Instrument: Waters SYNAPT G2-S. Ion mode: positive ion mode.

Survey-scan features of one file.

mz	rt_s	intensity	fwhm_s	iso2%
101.008	561	3.1e2	1	-
198.939	562	4.3e2	1	-
161.095	563	3.1e2	1	-
279.093	564	5.4e2	1	-
171.148	564	4.4e2	2	-
149.024	564	7.3e2	2	-
214.916	565	3.2e2	3	-
163.038	566	5.0e2	3	-
198.938	566	3.3e2	2	-
149.024	569	4.9e2	1	-
279.093	569	4.4e2	1	-
110.008	569	3.2e2	1	-
149.024	573	5.3e2	4	-
171.150	575	4.1e2	3	-
199.179	578	3.6e2	1	-
101.008	578	3.5e2	6	-
217.104	579	4.2e2	1	-
68.982	579	3.7e2	1	-
149.023	582	5.3e2	6	-
198.940	584	4.9e2	3	-
235.167	584	3.4e2	4	-
214.915	584	4.3e2	2	-
198.938	586	3.3e2	2	-
194.117	588	3.4e2	3	-
316.213	588	4.5e2	2	-
171.149	588	4.1e2	4	-
316.210	589	5.2e2	4	-
161.096	589	3.3e2	2	-
149.023	592	8.5e2	4	-
198.940	595	3.9e2	1	-
171.147	597	3.5e2	6	-
235.170	599	5.1e2	4	-
163.038	599	5.9e2	5	-
214.915	600	3.5e2	1	-
163.039	600	5.3e2	2	-
217.104	600	4.1e2	2	-
171.150	601	4.3e2	3	-
279.092	602	4.3e2	1	-
198.939	603	3.9e2	2	-
279.092	605	3.4e2	2	-
